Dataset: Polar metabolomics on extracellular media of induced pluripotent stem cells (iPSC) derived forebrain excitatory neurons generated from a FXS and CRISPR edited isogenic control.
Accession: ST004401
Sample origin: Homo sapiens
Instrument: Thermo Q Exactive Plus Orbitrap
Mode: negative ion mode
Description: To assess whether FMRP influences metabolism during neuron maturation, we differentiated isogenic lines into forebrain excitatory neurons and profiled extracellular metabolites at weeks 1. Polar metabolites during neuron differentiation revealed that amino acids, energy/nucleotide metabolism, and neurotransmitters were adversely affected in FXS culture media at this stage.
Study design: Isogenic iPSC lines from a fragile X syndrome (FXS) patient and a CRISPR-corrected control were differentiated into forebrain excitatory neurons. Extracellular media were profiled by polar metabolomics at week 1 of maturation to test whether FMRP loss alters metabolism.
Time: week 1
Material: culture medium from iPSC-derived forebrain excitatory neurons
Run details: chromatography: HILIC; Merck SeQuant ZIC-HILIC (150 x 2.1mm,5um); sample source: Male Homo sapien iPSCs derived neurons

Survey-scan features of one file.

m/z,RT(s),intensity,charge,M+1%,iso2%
108.044,357,5.9e4,-,-,-
723.246,357,5.8e4,-,-,-
157.076,357,5.7e4,-,-,-
164.065,357,5.1e4,-,-,-
419.043,357,5.1e4,-,-,-
253.121,357,4.2e4,-,-,-
367.061,357,4.1e4,-,-,-
103.039,357,3.8e4,-,-,-
176.065,357,3.5e4,-,-,-
243.088,357,3.4e4,-,-,-
259.095,357,3.3e4,-,-,-
603.235,357,2.5e5,1,28,8
226.073,357,1.0e5,-,-,-
257.115,357,6.7e4,-,-,-
489.035,357,5.4e4,-,-,-
273.111,357,3.2e4,-,-,-
184.062,359,2.6e5,-,-,-
117.020,359,2.3e5,-,-,-
138.066,359,2.3e5,-,-,-
96.055,359,2.2e5,-,-,-
135.055,359,2.1e5,-,-,-
164.046,359,2.0e5,-,-,-
158.060,359,1.9e5,-,-,-
100.039,359,1.8e5,-,-,-
152.046,359,1.8e5,-,-,-
135.067,359,1.7e5,-,-,-
132.019,359,1.7e5,-,-,-
97.039,359,1.6e5,-,-,-
123.019,359,1.6e5,-,-,-
162.078,359,1.5e5,-,-,-
155.035,359,1.5e5,-,-,-
165.077,359,1.5e5,-,-,-
160.062,359,1.5e5,-,-,-
138.030,359,1.4e5,-,-,-
191.057,359,1.4e5,-,-,-
176.082,359,1.3e5,-,-,-
76.003,359,1.3e5,-,-,-
182.046,359,1.2e5,-,-,-
132.039,359,1.2e5,-,-,-
98.035,359,1.2e5,-,-,-
